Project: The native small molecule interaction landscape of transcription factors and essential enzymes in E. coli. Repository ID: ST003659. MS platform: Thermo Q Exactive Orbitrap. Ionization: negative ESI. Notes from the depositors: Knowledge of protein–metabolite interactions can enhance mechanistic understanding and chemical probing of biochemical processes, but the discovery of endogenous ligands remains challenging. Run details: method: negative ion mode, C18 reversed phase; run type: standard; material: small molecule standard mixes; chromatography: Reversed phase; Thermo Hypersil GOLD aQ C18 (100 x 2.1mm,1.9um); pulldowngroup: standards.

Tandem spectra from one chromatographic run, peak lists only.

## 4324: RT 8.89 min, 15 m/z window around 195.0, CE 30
m/z 57.0 (9.4) m/z 59.0 (9.2) m/z 62.0 (27.1) m/z 85.0 (9.5) m/z 87.0 (9.3) m/z 103.0 (15.6) m/z 103.0 (8.7) m/z 109.0 (17.5) m/z 119.0 (8.6) m/z 121.0 (7.1) m/z 123.0 (14.6) m/z 133.0 (73.1) m/z 134.0 (9.9) m/z 135.0 (11.9) m/z 135.0 (11.6) m/z 151.0 (97.3) m/z 152.0 (16.9) m/z 153.0 (16.2) m/z 153.0 (16.7) m/z 153.0 (7.0) m/z 154.9 (22.7) m/z 155.1 (10.3) m/z 161.0 (29.0) m/z 163.0 (13.8) m/z 163.0 (9.4) m/z 167.0 (14.0) m/z 169.0 (100.0) m/z 170.0 (13.8) m/z 171.0 (9.0) m/z 173.0 (8.7) m/z 181.0 (51.1) m/z 182.0 (10.0) m/z 183.0 (30.2) m/z 183.0 (9.7) m/z 187.0 (7.4) m/z 189.0 (10.2)

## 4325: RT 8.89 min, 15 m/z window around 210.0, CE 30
m/z 57.0 (5.8) m/z 59.0 (3.4) m/z 69.0 (4.5) m/z 89.0 (3.7) m/z 103.0 (14.8) m/z 105.0 (4.8) m/z 113.0 (4.8) m/z 117.0 (6.7) m/z 119.0 (4.4) m/z 131.0 (14.8) m/z 133.0 (6.5) m/z 139.0 (3.6) m/z 144.0 (28.2) m/z 149.0 (3.8) m/z 153.0 (6.7) m/z 161.0 (11.2) m/z 167.0 (3.4) m/z 169.0 (77.9) m/z 170.0 (8.0) m/z 171.0 (6.6) m/z 171.0 (4.9) m/z 175.0 (9.1) m/z 181.0 (26.8) m/z 182.0 (3.7) m/z 183.0 (100.0) m/z 184.0 (13.1) m/z 185.0 (11.5) m/z 187.0 (3.5) m/z 189.0 (11.8) m/z 197.0 (11.1) m/z 198.0 (30.1) m/z 201.0 (11.6) m/z 203.0 (6.0) m/z 204.0 (21.8) m/z 207.0 (12.0) m/z 207.1 (5.0)

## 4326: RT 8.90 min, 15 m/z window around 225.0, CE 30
m/z 69.0 (10.1) m/z 89.0 (3.6) m/z 103.0 (11.4) m/z 105.0 (6.8) m/z 113.0 (13.1) m/z 119.0 (8.2) m/z 131.0 (23.1) m/z 133.0 (19.3) m/z 135.0 (6.3) m/z 137.0 (4.7) m/z 147.0 (6.7) m/z 149.0 (14.5) m/z 151.0 (9.0) m/z 153.0 (27.5) m/z 159.0 (11.0) m/z 161.0 (7.3) m/z 163.0 (6.4) m/z 165.0 (4.8) m/z 167.0 (41.8) m/z 168.0 (6.6) m/z 169.0 (5.6) m/z 175.0 (5.5) m/z 177.0 (6.9) m/z 181.0 (56.2) m/z 182.0 (13.6) m/z 183.0 (10.2) m/z 189.0 (9.3) m/z 195.0 (73.4) m/z 196.0 (15.7) m/z 196.9 (3.3) m/z 197.0 (100.0) m/z 198.0 (12.7) m/z 199.0 (6.7) m/z 203.0 (4.2) m/z 209.0 (3.2) m/z 223.0 (7.0)

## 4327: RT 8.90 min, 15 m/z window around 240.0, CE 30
m/z 75.0 (5.7) m/z 89.0 (10.4) m/z 103.0 (29.4) m/z 105.0 (5.4) m/z 117.0 (18.3) m/z 131.0 (26.0) m/z 133.0 (42.3) m/z 134.0 (6.2) m/z 135.0 (6.0) m/z 147.0 (14.6) m/z 147.0 (5.9) m/z 151.0 (57.9) m/z 152.0 (11.0) m/z 153.0 (13.2) m/z 159.0 (5.3) m/z 161.0 (5.4) m/z 163.0 (14.0) m/z 165.0 (7.2) m/z 175.0 (9.8) m/z 175.0 (12.0) m/z 181.0 (61.3) m/z 182.0 (14.4) m/z 183.0 (15.4) m/z 189.0 (13.8) m/z 189.0 (8.2) m/z 191.0 (5.9) m/z 196.9 (8.4) m/z 203.0 (15.5) m/z 205.0 (5.2) m/z 209.0 (100.0) m/z 210.0 (22.5) m/z 211.0 (20.4) m/z 217.0 (17.0) m/z 217.0 (10.3) m/z 219.0 (5.2) m/z 237.0 (11.3)

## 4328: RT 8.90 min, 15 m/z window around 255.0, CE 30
m/z 75.0 (5.9) m/z 87.0 (4.6) m/z 89.0 (12.2) m/z 93.0 (5.5) m/z 95.0 (3.9) m/z 103.0 (63.3) m/z 104.0 (5.7) m/z 105.0 (8.1) m/z 115.0 (4.0) m/z 117.0 (54.1) m/z 118.0 (10.1) m/z 119.0 (7.3) m/z 121.0 (10.0) m/z 123.0 (5.4) m/z 131.0 (100.0) m/z 132.0 (12.2) m/z 133.0 (14.9) m/z 145.0 (14.7) m/z 148.9 (6.9) m/z 150.9 (3.8) m/z 159.0 (24.8) m/z 161.0 (9.2) m/z 175.0 (9.8) m/z 189.0 (18.6) m/z 190.0 (4.5) m/z 191.0 (5.5) m/z 203.0 (18.8) m/z 204.0 (5.2) m/z 215.0 (15.2) m/z 216.0 (5.6) m/z 217.0 (3.8) m/z 217.0 (5.8) m/z 231.0 (16.5) m/z 232.0 (6.0) m/z 233.0 (7.4) m/z 255.2 (18.6)

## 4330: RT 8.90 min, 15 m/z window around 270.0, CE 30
m/z 62.0 (10.6) m/z 87.0 (3.9) m/z 97.0 (2.8) m/z 103.0 (32.2) m/z 104.0 (3.6) m/z 105.0 (5.8) m/z 115.0 (8.8) m/z 117.0 (11.5) m/z 119.0 (4.6) m/z 119.0 (2.6) m/z 120.0 (2.7) m/z 121.0 (4.1) m/z 123.0 (3.0) m/z 131.0 (100.0) m/z 132.0 (12.5) m/z 133.0 (24.0) m/z 145.0 (2.5) m/z 147.0 (23.6) m/z 148.0 (5.0) m/z 148.9 (3.1) m/z 150.9 (2.2) m/z 159.0 (62.3) m/z 160.0 (8.9) m/z 161.0 (14.9) m/z 175.0 (16.2) m/z 219.0 (2.9) m/z 220.9 (2.1) m/z 231.0 (2.9) m/z 232.9 (2.3) m/z 247.0 (3.0) m/z 248.9 (3.2)

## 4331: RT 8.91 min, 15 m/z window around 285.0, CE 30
m/z 62.0 (8.8) m/z 69.0 (9.5) m/z 81.0 (7.0) m/z 103.0 (12.2) m/z 105.0 (6.2) m/z 115.0 (5.2) m/z 119.0 (17.5) m/z 131.0 (51.9) m/z 132.0 (8.0) m/z 133.0 (21.7) m/z 147.0 (100.0) m/z 148.0 (3.0) m/z 148.0 (2.0) m/z 159.0 (25.1) m/z 160.0 (2.9) m/z 161.0 (11.1) m/z 164.9 (2.0) m/z 167.0 (5.7) m/z 175.0 (89.4) m/z 176.0 (3.5) m/z 220.9 (3.0) m/z 225.0 (9.8) m/z 226.0 (2.2) m/z 248.9 (3.3) m/z 253.0 (18.6) m/z 255.0 (3.7) m/z 276.9 (3.8) m/z 281.0 (7.3) m/z 281.2 (2.2) m/z 283.3 (18.9) m/z 284.3 (4.3)

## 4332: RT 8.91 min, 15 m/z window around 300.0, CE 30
m/z 62.0 (2.8) m/z 119.0 (14.0) m/z 147.0 (100.0) m/z 148.0 (2.5) m/z 175.0 (76.9) m/z 176.0 (2.7) m/z 220.9 (2.8) m/z 297.2 (4.8)

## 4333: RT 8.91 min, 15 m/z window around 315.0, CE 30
m/z 57.0 (6.7) m/z 62.0 (9.2) m/z 87.0 (5.0) m/z 97.0 (7.5) m/z 99.0 (6.4) m/z 119.0 (5.6) m/z 133.0 (10.8) m/z 147.0 (26.2) m/z 151.0 (8.9) m/z 151.0 (10.1) m/z 161.0 (4.4) m/z 175.0 (16.8) m/z 178.9 (6.5) m/z 181.0 (7.3) m/z 183.0 (62.3) m/z 184.0 (7.1) m/z 189.0 (4.8) m/z 197.0 (3.6) m/z 199.2 (5.1) m/z 204.9 (6.6) m/z 206.9 (3.8) m/z 209.0 (4.9) m/z 209.0 (6.9) m/z 220.9 (4.7) m/z 222.9 (5.9) m/z 234.9 (13.9) m/z 235.9 (4.0) m/z 236.9 (3.6) m/z 249.0 (3.6) m/z 253.0 (3.8) m/z 275.0 (5.0) m/z 280.9 (6.7) m/z 311.0 (6.6) m/z 311.2 (100.0) m/z 312.2 (21.9) m/z 313.2 (5.8)

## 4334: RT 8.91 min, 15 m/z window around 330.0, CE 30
m/z 57.0 (4.3) m/z 59.0 (3.2) m/z 69.0 (58.0) m/z 80.0 (3.7) m/z 87.0 (7.7) m/z 103.0 (5.2) m/z 117.0 (5.9) m/z 131.0 (8.2) m/z 133.0 (4.3) m/z 147.0 (4.7) m/z 161.0 (3.5) m/z 167.0 (32.8) m/z 175.0 (3.5) m/z 175.0 (4.3) m/z 181.0 (3.5) m/z 183.0 (64.8) m/z 184.0 (9.7) m/z 205.0 (3.2) m/z 219.0 (3.5) m/z 220.9 (6.6) m/z 223.0 (6.2) m/z 232.9 (4.0) m/z 236.9 (4.1) m/z 247.0 (3.5) m/z 251.0 (5.6) m/z 267.0 (4.3) m/z 281.0 (6.1) m/z 294.9 (5.3) m/z 303.0 (3.7) m/z 309.0 (6.6) m/z 325.2 (100.0) m/z 326.2 (20.5) m/z 327.2 (6.9) m/z 327.3 (19.9) m/z 328.3 (3.3) m/z 329.3 (4.7)

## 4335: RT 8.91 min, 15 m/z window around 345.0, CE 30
m/z 57.0 (12.0) m/z 87.0 (15.4) m/z 103.0 (34.0) m/z 117.0 (21.5) m/z 131.0 (43.4) m/z 133.0 (19.3) m/z 147.0 (22.0) m/z 159.0 (7.7) m/z 161.0 (11.4) m/z 175.0 (23.2) m/z 175.0 (9.6) m/z 181.0 (9.0) m/z 181.0 (9.2) m/z 183.0 (76.3) m/z 184.0 (8.9) m/z 189.0 (11.3) m/z 195.0 (10.8) m/z 203.0 (8.5) m/z 209.0 (11.3) m/z 217.0 (13.7) m/z 220.9 (14.5) m/z 237.0 (8.9) m/z 248.9 (13.7) m/z 266.9 (9.0) m/z 275.0 (11.9) m/z 295.0 (10.5) m/z 310.9 (13.3) m/z 311.3 (11.3) m/z 323.0 (11.7) m/z 324.9 (11.9) m/z 339.2 (100.0) m/z 339.3 (9.4) m/z 340.2 (27.8) m/z 343.3 (33.1) m/z 344.3 (11.4) m/z 345.0 (8.7)

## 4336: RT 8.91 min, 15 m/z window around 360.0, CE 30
m/z 87.0 (13.0) m/z 89.0 (13.3) m/z 103.0 (29.2) m/z 119.0 (16.4) m/z 131.0 (72.5) m/z 133.0 (48.1) m/z 147.0 (100.0) m/z 151.0 (20.0) m/z 159.0 (25.6) m/z 161.0 (20.7) m/z 163.0 (15.0) m/z 175.0 (88.2) m/z 175.0 (15.3) m/z 181.0 (14.6) m/z 181.0 (58.0) m/z 195.0 (19.0) m/z 204.9 (17.4) m/z 206.9 (13.4) m/z 209.0 (59.7) m/z 220.9 (32.0) m/z 222.9 (23.8) m/z 234.9 (51.1) m/z 238.9 (20.0) m/z 253.0 (24.5) m/z 262.9 (12.9) m/z 266.9 (22.6) m/z 280.9 (28.1) m/z 288.9 (13.7) m/z 290.9 (16.0) m/z 296.9 (19.2) m/z 310.9 (19.5) m/z 311.0 (35.7) m/z 320.9 (17.4) m/z 324.9 (20.3) m/z 339.0 (69.4) m/z 352.9 (16.0)
